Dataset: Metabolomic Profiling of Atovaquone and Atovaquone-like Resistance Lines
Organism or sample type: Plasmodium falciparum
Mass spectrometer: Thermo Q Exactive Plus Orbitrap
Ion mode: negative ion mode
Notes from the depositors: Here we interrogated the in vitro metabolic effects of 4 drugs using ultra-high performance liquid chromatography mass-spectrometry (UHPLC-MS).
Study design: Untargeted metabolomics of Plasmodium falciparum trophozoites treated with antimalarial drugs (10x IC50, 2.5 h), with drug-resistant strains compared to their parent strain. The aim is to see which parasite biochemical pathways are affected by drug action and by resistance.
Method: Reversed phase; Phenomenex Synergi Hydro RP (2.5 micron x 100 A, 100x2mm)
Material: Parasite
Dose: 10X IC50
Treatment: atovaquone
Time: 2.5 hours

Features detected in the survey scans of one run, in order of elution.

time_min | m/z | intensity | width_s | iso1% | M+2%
12.12 | 285.070 | 2.7e5 | 10 | 12 | -
12.12 | 360.141 | 2.6e5 | 8 | 18 | -
12.12 | 245.114 | 2.2e5 | 8 | - | -
12.12 | 301.065 | 1.5e5 | 8 | - | -
12.12 | 243.023 | 1.4e5 | 10 | - | -
12.12 | 333.026 | 1.2e5 | 10 | - | -
12.12 | 243.062 | 1.2e5 | 8 | - | -
12.12 | 153.015 | 8.8e4 | 8 | - | -
12.13 | 197.018 | 4.5e5 | 11 | 6 | -
12.13 | 154.012 | 1.7e5 | 5 | - | -
12.13 | 355.007 | 1.1e5 | 8 | - | -
12.13 | 411.008 | 1.0e5 | 5 | - | -
12.14 | 116.929 | 5.6e5 | 23 | - | -
12.14 | 130.944 | 4.9e5 | 15 | - | -
12.14 | 114.092 | 3.5e5 | 10 | - | -
12.14 | 232.995 | 1.8e5 | 8 | - | -
12.14 | 294.995 | 9.4e4 | 9 | - | -
12.14 | 204.121 | 9.3e4 | 10 | - | -
12.15 | 279.021 | 3.9e5 | 8 | - | -
12.15 | 194.095 | 3.7e5 | 10 | - | -
12.15 | 224.127 | 8.9e4 | 9 | - | -
12.16 | 196.092 | 1.5e5 | 9 | - | -
12.16 | 360.072 | 1.1e5 | 7 | - | -
12.17 | 373.307 | 3.8e5 | 9 | 24 | -
12.17 | 157.051 | 1.8e5 | 11 | - | -
12.17 | 178.973 | 1.1e5 | 42 | - | -
12.18 | 229.192 | 1.5e5 | 14 | 15 | -
12.18 | 161.082 | 1.4e5 | 11 | - | -
12.18 | 445.083 | 1.1e5 | 7 | - | -
12.19 | 204.124 | 2.3e5 | 45 | 11 | -
12.19 | 423.101 | 9.6e4 | 6 | - | -
12.19 | 173.101 | 9.5e4 | 31 | - | -
12.20 | 327.038 | 1.3e5 | 8 | - | -
12.20 | 380.071 | 1.0e5 | 4 | - | -
12.21 | 229.047 | 5.7e5 | 6 | 10 | -
12.21 | 269.039 | 4.6e5 | 6 | 8 | -
12.21 | 444.210 | 1.8e5 | 7 | 24 | -
12.21 | 233.047 | 1.8e5 | 8 | - | -
12.21 | 358.126 | 1.5e5 | 11 | 15 | -
12.21 | 203.018 | 1.1e5 | 12 | - | -
12.21 | 249.020 | 1.1e5 | 4 | - | -
12.21 | 132.999 | 8.9e4 | 3 | - | -
12.22 | 191.093 | 5.3e5 | 19 | 9 | -
12.22 | 159.011 | 5.2e5 | 13 | - | -
12.22 | 161.006 | 4.7e5 | 10 | 4 | -
12.22 | 264.049 | 3.6e5 | 5 | 11 | -
12.22 | 417.199 | 2.4e5 | 5 | 21 | -
12.22 | 123.033 | 1.7e5 | 5 | - | -
12.22 | 160.010 | 1.2e5 | 9 | - | -
12.23 | 158.014 | 1.3e5 | 12 | - | -
12.23 | 223.024 | 9.2e4 | 6 | - | -
12.24 | 132.998 | 1.6e5 | 2 | - | -
12.24 | 133.028 | 1.3e5 | 5 | - | -
12.25 | 309.058 | 2.1e5 | 14 | - | -
12.25 | 598.212 | 1.7e5 | 8 | - | -
12.26 | 331.040 | 2.8e5 | 8 | 12 | -
12.26 | 232.939 | 1.3e5 | 7 | - | -
12.26 | 180.016 | 1.1e5 | 8 | - | -
12.27 | 274.025 | 5.5e5 | 5 | - | -
12.27 | 181.013 | 4.1e5 | 8 | - | -
12.27 | 133.000 | 2.7e5 | 2 | - | -
12.27 | 133.004 | 1.7e5 | 5 | - | -
12.27 | 132.995 | 1.3e5 | 3 | - | -
12.27 | 133.033 | 1.2e5 | 4 | - | -
12.28 | 267.036 | 3.1e5 | 5 | - | -
12.29 | 154.996 | 2.1e5 | 8 | - | -
12.29 | 201.002 | 1.3e5 | 8 | - | -
12.29 | 190.973 | 9.1e4 | 9 | - | -
12.30 | 230.982 | 4.4e5 | 9 | 7 | -
12.30 | 243.049 | 2.4e5 | 9 | - | -
12.30 | 259.043 | 1.8e5 | 9 | - | -
12.30 | 311.000 | 9.3e4 | 6 | - | -
12.30 | 236.999 | 4.5e5 | 10 | - | -
12.30 | 245.947 | 2.7e5 | 10 | - | -
12.30 | 151.061 | 2.3e5 | 6 | - | -
12.30 | 298.602 | 9.7e4 | 7 | - | -
12.34 | 152.072 | 2.0e5 | 7 | - | -
12.34 | 129.020 | 1.3e5 | 7 | - | -
12.34 | 286.141 | 1.2e5 | 6 | - | -
12.34 | 133.004 | 1.1e5 | 3 | - | -
12.34 | 312.986 | 9.3e4 | 11 | - | -
12.35 | 243.208 | 9.0e4 | 16 | - | -
12.37 | 167.033 | 1.7e5 | 7 | - | -
12.37 | 303.229 | 1.5e5 | 23 | - | -
12.37 | 171.028 | 1.3e5 | 41 | - | -
12.38 | 185.043 | 5.0e5 | 41 | 7 | -
12.38 | 171.066 | 3.1e5 | 16 | 10 | -
12.38 | 440.252 | 2.0e5 | 8 | - | -
12.38 | 504.210 | 9.3e4 | 7 | 26 | -
12.41 | 282.208 | 1.3e5 | 13 | 20 | -
12.43 | 245.114 | 4.1e5 | 7 | 11 | 4
12.43 | 289.213 | 2.5e5 | 45 | 14 | -
12.43 | 155.002 | 2.2e5 | 43 | - | -
12.43 | 125.061 | 9.5e4 | 9 | - | -
12.44 | 227.104 | 1.4e5 | 7 | - | -
12.45 | 223.020 | 6.6e5 | 31 | - | -
12.46 | 141.056 | 3.2e5 | 41 | - | -
12.46 | 174.114 | 1.4e5 | 31 | - | -
12.46 | 305.023 | 1.3e5 | 28 | - | -
12.47 | 197.080 | 3.6e5 | 29 | - | -
12.47 | 210.150 | 2.8e5 | 19 | - | -
12.47 | 171.139 | 1.2e5 | 112 | - | -
12.47 | 173.129 | 1.0e5 | 40 | - | -
12.48 | 157.123 | 1.9e5 | 142 | - | -
12.48 | 191.073 | 1.2e5 | 13 | - | -
12.49 | 302.100 | 4.3e5 | 7 | 13 | -
12.49 | 217.108 | 1.7e5 | 31 | 13 | -
12.49 | 345.276 | 1.6e5 | 28 | - | -
12.49 | 216.160 | 1.4e5 | 29 | - | -
12.51 | 276.199 | 2.8e5 | 29 | 16 | 19
12.51 | 261.055 | 1.5e5 | 7 | - | -
12.51 | 235.119 | 1.5e5 | 31 | - | -
12.51 | 201.077 | 1.0e5 | 24 | - | -
12.52 | 127.040 | 1.3e5 | 17 | - | -
12.52 | 610.271 | 1.0e5 | 9 | 28 | -
12.54 | 357.276 | 2.0e5 | 25 | 22 | -
12.55 | 244.192 | 3.7e5 | 24 | 15 | -
12.55 | 474.184 | 3.4e5 | 7 | 18 | -
12.55 | 151.061 | 2.5e5 | 132 | - | -
12.55 | 246.135 | 2.1e5 | 29 | - | -
12.55 | 234.135 | 1.8e5 | 30 | - | -
12.55 | 274.202 | 1.6e5 | 31 | - | -
12.56 | 259.130 | 2.9e5 | 7 | 12 | -
12.56 | 202.988 | 2.6e5 | 28 | - | -
12.56 | 186.114 | 2.0e5 | 30 | - | -
12.56 | 147.047 | 1.1e5 | 15 | - | -
12.57 | 127.001 | 5.8e5 | 40 | 4 | -
12.57 | 156.991 | 1.0e5 | 42 | - | -
12.57 | 219.087 | 9.6e4 | 29 | - | -
12.57 | 209.005 | 8.8e4 | 27 | - | -
12.58 | 147.066 | 4.2e5 | 18 | 8 | -
12.58 | 155.033 | 1.8e5 | 41 | - | -
12.58 | 236.023 | 1.7e5 | 7 | - | -
12.58 | 175.097 | 1.1e5 | 27 | - | -
12.58 | 135.045 | 1.0e5 | 29 | - | -
12.59 | 259.203 | 1.2e5 | 23 | - | -
12.60 | 299.006 | 4.5e5 | 28 | - | -
12.61 | 183.027 | 9.2e4 | 30 | - | -
12.62 | 251.051 | 3.4e5 | 28 | - | -
12.63 | 174.041 | 2.3e5 | 7 | - | -
12.63 | 327.038 | 2.2e5 | 28 | - | -
12.63 | 279.083 | 9.4e4 | 28 | - | -
12.64 | 234.976 | 3.2e5 | 107 | - | -
12.64 | 186.077 | 1.1e5 | 14 | - | -
12.64 | 174.077 | 1.1e5 | 10 | - | -
12.64 | 246.038 | 8.8e4 | 28 | - | -
12.65 | 117.019 | 1.8e5 | 44 | - | -
12.65 | 201.026 | 1.3e5 | 30 | - | -
12.65 | 199.059 | 1.1e5 | 20 | - | -
12.66 | 359.041 | 1.3e5 | 6 | - | -
12.66 | 365.058 | 1.1e5 | 6 | - | -
12.66 | 262.070 | 1.1e5 | 7 | - | -
12.67 | 343.076 | 5.1e5 | 7 | 14 | -
12.67 | 131.035 | 2.7e5 | 11 | - | -
12.67 | 283.055 | 1.6e5 | 5 | - | -
12.67 | 228.124 | 1.2e5 | 14 | - | -
12.67 | 297.070 | 9.0e4 | 6 | - | -
12.68 | 292.096 | 1.0e5 | 10 | - | -
12.70 | 157.051 | 1.7e5 | 19 | - | -
12.71 | 159.066 | 6.2e5 | 20 | - | -
12.71 | 161.046 | 2.9e5 | 13 | - | -
12.71 | 112.040 | 1.8e5 | 11 | - | -
12.73 | 257.078 | 1.6e5 | 6 | - | -
12.73 | 372.171 | 1.0e5 | 25 | 21 | -
12.74 | 238.085 | 1.5e5 | 12 | - | -
12.74 | 280.132 | 1.3e5 | 13 | - | -
12.75 | 296.184 | 5.3e5 | 28 | 15 | -
12.75 | 173.045 | 4.4e5 | 7 | 7 | -
12.75 | 227.090 | 4.1e5 | 11 | 10 | -
12.75 | 150.056 | 3.9e5 | 27 | - | -
12.75 | 243.062 | 3.3e5 | 7 | 9 | -
12.75 | 202.109 | 2.9e5 | 17 | - | -
12.75 | 170.052 | 2.0e5 | 42 | - | -
12.75 | 273.066 | 1.6e5 | 27 | - | -
12.75 | 290.197 | 1.6e5 | 29 | - | -
12.75 | 262.130 | 1.4e5 | 23 | - | -
12.75 | 236.971 | 1.3e5 | 107 | - | -
12.75 | 310.169 | 1.2e5 | 27 | - | -
12.76 | 213.075 | 1.5e5 | 28 | - | -
12.79 | 160.935 | 1.3e5 | 12 | - | -
12.80 | 166.996 | 5.1e5 | 5 | 5 | -
12.80 | 242.982 | 9.3e4 | 5 | - | -
12.81 | 227.017 | 1.4e5 | 5 | - | -
12.81 | 244.939 | 1.1e5 | 3 | - | -
12.84 | 324.042 | 1.2e5 | 11 | - | -
12.84 | 928.212 | 1.2e5 | 8 | 80 | -
12.84 | 275.034 | 1.0e5 | 8 | - | -
12.84 | 293.114 | 9.0e4 | 8 | 16 | -
12.87 | 630.118 | 1.1e5 | 10 | 68 | -
12.87 | 376.136 | 4.3e5 | 8 | 15 | -
12.87 | 417.199 | 3.9e5 | 7 | 19 | -
12.87 | 316.060 | 1.9e5 | 11 | 25 | -
12.87 | 200.056 | 1.2e5 | 2 | - | -
12.87 | 128.035 | 1.1e5 | 62 | - | -
12.87 | 709.122 | 1.0e5 | 9 | - | -
12.87 | 919.222 | 1.0e5 | 6 | 57 | -
12.88 | 844.360 | 2.0e5 | 11 | 53 | 8
12.88 | 649.092 | 1.9e5 | 14 | - | -
12.90 | 332.110 | 1.2e5 | 8 | - | -
12.92 | 281.112 | 1.4e5 | 8 | 16 | -
12.92 | 175.061 | 1.2e5 | 35 | - | -
12.93 | 200.056 | 4.9e5 | 6 | 11 | -
12.93 | 316.115 | 3.8e5 | 7 | 14 | -
12.93 | 246.062 | 2.3e5 | 6 | 9 | -
12.93 | 158.082 | 2.2e5 | 26 | 9 | -
12.93 | 263.007 | 1.4e5 | 69 | - | -
12.93 | 349.027 | 1.2e5 | 10 | 15 | -
12.96 | 259.094 | 1.3e5 | 7 | - | -
12.97 | 175.025 | 3.6e5 | 7 | 9 | -
12.97 | 655.109 | 9.5e4 | 8 | 22 | -
12.98 | 230.067 | 1.4e5 | 6 | - | -
12.98 | 358.055 | 1.2e5 | 7 | - | -
12.98 | 127.040 | 9.3e4 | 27 | - | -
13.00 | 360.049 | 1.6e5 | 7 | - | -
13.01 | 286.239 | 2.4e5 | 10 | 19 | -
13.01 | 160.935 | 2.1e5 | 41 | - | -
13.01 | 408.109 | 2.0e5 | 7 | 14 | -
13.01 | 228.052 | 1.6e5 | 6 | - | -
13.02 | 275.089 | 5.1e5 | 6 | 10 | -
13.02 | 154.087 | 4.6e5 | 18 | - | -
13.02 | 189.077 | 3.4e5 | 8 | 9 | -
13.02 | 296.184 | 2.9e5 | 27 | 16 | -
13.02 | 316.152 | 2.0e5 | 7 | 13 | -
13.02 | 203.093 | 1.1e5 | 26 | - | -
13.03 | 376.044 | 1.7e5 | 7 | - | -
13.05 | 373.173 | 2.7e5 | 7 | 14 | -
13.05 | 130.051 | 1.8e5 | 11 | - | -
13.05 | 310.200 | 1.5e5 | 12 | 16 | -
13.06 | 189.041 | 2.0e5 | 15 | - | -
13.06 | 468.247 | 1.5e5 | 7 | 26 | -
13.07 | 171.066 | 4.7e5 | 11 | 9 | -
13.07 | 290.214 | 1.4e5 | 12 | - | -
13.08 | 364.082 | 4.1e5 | 6 | 12 | -
13.08 | 327.038 | 1.9e5 | 24 | - | -
13.08 | 280.132 | 1.5e5 | 16 | - | -
13.08 | 387.323 | 1.4e5 | 13 | - | -
13.08 | 470.226 | 9.6e4 | 7 | - | -
13.09 | 197.080 | 3.5e5 | 24 | 10 | -
13.09 | 219.124 | 3.1e5 | 46 | 13 | -
13.09 | 185.043 | 2.9e5 | 28 | - | -
13.09 | 147.030 | 1.9e5 | 11 | - | -
13.09 | 232.119 | 1.9e5 | 30 | - | -
13.09 | 273.066 | 1.6e5 | 25 | - | -
13.09 | 163.025 | 9.6e4 | 8 | - | -
13.10 | 244.155 | 2.9e5 | 18 | 13 | -
13.10 | 473.135 | 2.5e5 | 6 | 17 | -
13.11 | 250.122 | 1.1e5 | 24 | - | -
13.12 | 401.339 | 9.3e4 | 16 | - | -
13.14 | 168.067 | 2.2e5 | 27 | 10 | -
13.14 | 165.056 | 9.7e4 | 10 | - | -
13.15 | 242.213 | 3.6e5 | 13 | - | -
13.15 | 299.006 | 3.5e5 | 26 | - | -
13.15 | 251.051 | 3.1e5 | 24 | - | -
13.15 | 266.213 | 1.6e5 | 13 | - | -
13.16 | 129.092 | 2.6e5 | 9 | - | -
13.16 | 155.033 | 1.6e5 | 26 | - | -
13.16 | 128.018 | 1.3e5 | 7 | - | -
13.18 | 413.204 | 1.1e5 | 6 | - | -
13.19 | 274.166 | 5.4e5 | 43 | 15 | -
13.19 | 223.020 | 4.9e5 | 25 | 8 | -
13.19 | 141.056 | 4.7e5 | 13 | 8 | -
13.19 | 127.001 | 4.6e5 | 28 | - | -
13.19 | 202.988 | 2.2e5 | 30 | - | -
13.19 | 218.006 | 2.1e5 | 58 | - | -
13.19 | 170.052 | 2.0e5 | 27 | - | -
13.19 | 194.095 | 1.9e5 | 28 | - | -
13.19 | 204.124 | 1.8e5 | 57 | - | -
13.19 | 181.098 | 1.0e5 | 18 | - | -
13.19 | 229.192 | 1.0e5 | 30 | - | -
13.19 | 305.023 | 9.9e4 | 24 | - | -
13.19 | 302.197 | 8.9e4 | 24 | - | -
13.22 | 157.051 | 1.3e5 | 32 | - | -
13.22 | 149.009 | 1.1e5 | 9 | - | -
13.24 | 417.163 | 3.8e5 | 8 | 18 | -
13.24 | 277.050 | 9.0e4 | 10 | - | -
13.25 | 259.057 | 1.0e5 | 6 | - | -
13.26 | 270.171 | 1.1e5 | 10 | - | -
13.27 | 272.993 | 1.3e5 | 5 | - | -
13.27 | 273.073 | 1.1e5 | 6 | - | -
13.28 | 231.015 | 6.1e5 | 5 | 10 | -
13.28 | 197.007 | 5.6e5 | 6 | 6 | 40
13.28 | 115.921 | 5.4e5 | 94 | - | -
13.28 | 130.944 | 5.2e5 | 98 | - | -
13.28 | 187.061 | 3.3e5 | 33 | - | -
13.28 | 186.077 | 2.0e5 | 7 | - | -
13.28 | 252.997 | 1.4e5 | 4 | - | -
13.28 | 643.117 | 1.1e5 | 6 | - | -
13.31 | 296.999 | 4.0e5 | 8 | 7 | -
13.31 | 386.016 | 3.2e5 | 7 | 10 | -
13.32 | 443.125 | 5.1e5 | 7 | 17 | 4
13.32 | 139.040 | 4.5e5 | 8 | 9 | -
13.32 | 201.041 | 2.8e5 | 8 | 9 | -
13.32 | 228.051 | 1.7e5 | 9 | - | -
13.32 | 272.223 | 1.3e5 | 21 | 22 | -
13.33 | 429.021 | 2.6e5 | 7 | 12 | -
13.33 | 213.075 | 1.8e5 | 9 | - | -
13.33 | 216.160 | 1.0e5 | 40 | - | -
13.34 | 271.119 | 6.1e5 | 6 | 15 | -
13.34 | 215.056 | 1.1e5 | 11 | - | -
13.34 | 247.074 | 1.0e5 | 5 | - | -
13.34 | 247.039 | 8.8e4 | 5 | - | -
13.35 | 276.182 | 9.7e4 | 25 | - | -
13.36 | 142.051 | 1.4e5 | 8 | - | -
13.37 | 248.077 | 2.9e5 | 7 | 14 | -
13.37 | 435.119 | 2.0e5 | 5 | 18 | -
13.37 | 274.057 | 1.5e5 | 7 | - | -
13.37 | 626.052 | 9.4e4 | 5 | - | -
13.38 | 138.971 | 5.7e5 | 6 | - | -
13.38 | 246.017 | 3.5e5 | 13 | - | -
13.38 | 273.002 | 1.6e5 | 6 | - | -
13.38 | 516.231 | 1.3e5 | 6 | 21 | -
13.40 | 663.016 | 9.5e4 | 6 | - | -
13.41 | 248.023 | 2.7e5 | 6 | 14 | -
13.41 | 370.055 | 1.3e5 | 7 | - | -
13.41 | 461.011 | 1.2e5 | 6 | - | -
13.42 | 206.968 | 4.3e5 | 7 | - | -
13.42 | 297.918 | 2.8e5 | 8 | - | -
13.42 | 751.042 | 2.2e5 | 5 | 20 | -
13.42 | 232.984 | 1.6e5 | 5 | - | -
13.42 | 905.045 | 1.3e5 | 5 | 28 | -
13.43 | 284.911 | 5.5e5 | 6 | 11 | -
13.43 | 210.982 | 3.2e5 | 6 | - | -
13.43 | 678.986 | 1.3e5 | 5 | - | -
13.43 | 182.997 | 1.1e5 | 9 | - | -
13.43 | 792.068 | 1.0e5 | 4 | - | -
13.43 | 343.140 | 9.0e4 | 7 | - | -
13.44 | 360.971 | 4.4e5 | 8 | 7 | -
13.44 | 212.978 | 4.4e5 | 6 | - | -
13.44 | 129.056 | 3.1e5 | 11 | - | -
13.44 | 524.982 | 3.0e5 | 5 | 11 | -
13.44 | 282.953 | 2.3e5 | 6 | - | -
13.44 | 628.057 | 2.2e5 | 6 | 19 | -
13.44 | 161.009 | 1.8e5 | 8 | - | -
13.44 | 211.981 | 1.1e5 | 6 | - | -
13.44 | 388.029 | 9.1e4 | 4 | - | -
13.45 | 333.111 | 2.1e5 | 7 | 15 | 35
13.45 | 242.176 | 9.2e4 | 14 | - | -
13.46 | 202.036 | 6.1e5 | 6 | 8 | -
13.46 | 308.978 | 5.6e5 | 8 | 8 | -
13.46 | 159.066 | 5.4e5 | 37 | 9 | -
13.46 | 177.040 | 1.8e5 | 8 | - | -
13.46 | 285.019 | 9.2e4 | 6 | - | -
13.47 | 168.981 | 1.1e5 | 6 | - | -
13.48 | 186.114 | 1.9e5 | 88 | - | -
13.48 | 112.040 | 1.1e5 | 9 | - | -
13.49 | 198.077 | 1.4e5 | 9 | - | -
13.49 | 928.062 | 1.1e5 | 5 | 25 | -
13.50 | 619.996 | 1.2e5 | 7 | 17 | -
13.50 | 169.050 | 1.1e5 | 9 | - | -
13.50 | 423.153 | 1.0e5 | 7 | - | -
13.51 | 380.016 | 2.0e5 | 7 | - | -
13.51 | 620.020 | 1.6e5 | 7 | 20 | -
13.52 | 214.036 | 1.9e5 | 6 | - | -
13.52 | 125.061 | 1.4e5 | 8 | - | -
13.52 | 241.012 | 1.3e5 | 7 | - | -
13.52 | 367.019 | 1.0e5 | 7 | - | -
13.53 | 764.051 | 3.6e5 | 8 | 25 | -
13.53 | 164.889 | 1.9e5 | 16 | - | -
13.53 | 161.894 | 1.1e5 | 12 | - | -
13.53 | 753.060 | 9.9e4 | 5 | 52 | -
13.54 | 259.057 | 2.2e5 | 6 | - | -
13.54 | 160.893 | 2.0e5 | 14 | - | -
13.54 | 156.895 | 1.9e5 | 12 | - | -
13.54 | 161.890 | 1.3e5 | 16 | - | -
13.54 | 158.890 | 1.2e5 | 16 | - | -
13.55 | 250.973 | 3.5e5 | 7 | - | -
13.55 | 454.231 | 3.4e5 | 7 | 21 | -
13.55 | 162.893 | 2.9e5 | 14 | - | -
13.55 | 159.894 | 1.9e5 | 13 | - | -
13.55 | 176.909 | 1.6e5 | 15 | - | -
13.55 | 204.904 | 1.5e5 | 15 | - | -
13.55 | 162.888 | 1.3e5 | 15 | - | -
13.55 | 170.911 | 1.1e5 | 11 | - | -
13.55 | 390.116 | 1.0e5 | 7 | - | -
13.57 | 129.092 | 6.4e5 | 7 | 7 | -
13.57 | 289.068 | 5.0e5 | 7 | 11 | -
13.57 | 198.992 | 3.0e5 | 9 | - | -
13.57 | 158.893 | 1.1e5 | 14 | - | -
13.57 | 202.903 | 1.1e5 | 12 | - | -
13.57 | 201.905 | 1.1e5 | 11 | - | -
13.57 | 188.093 | 1.1e5 | 14 | - | -
13.57 | 173.909 | 1.1e5 | 14 | - | -
13.58 | 588.075 | 6.1e5 | 6 | 17 | -
13.58 | 136.077 | 3.8e5 | 15 | 10 | -
13.58 | 169.087 | 2.1e5 | 8 | - | -
13.58 | 197.043 | 1.5e5 | 6 | - | -
13.58 | 164.895 | 1.5e5 | 11 | - | -
13.58 | 174.908 | 1.1e5 | 16 | - | -
13.58 | 415.318 | 9.7e4 | 8 | 21 | -
13.58 | 198.905 | 9.6e4 | 14 | - | -
13.58 | 224.130 | 8.8e4 | 11 | - | -
13.60 | 320.052 | 5.8e5 | 5 | 11 | -
13.60 | 597.147 | 1.6e5 | 5 | 25 | -
13.60 | 463.999 | 1.3e5 | 5 | - | -
13.61 | 440.133 | 6.7e5 | 6 | 20 | -
13.61 | 630.275 | 2.9e5 | 6 | 27 | -
13.61 | 268.044 | 9.6e4 | 6 | - | -
13.61 | 424.977 | 9.0e4 | 5 | - | -
13.61 | 418.006 | 8.9e4 | 7 | - | -
13.62 | 228.051 | 5.0e5 | 7 | 8 | -
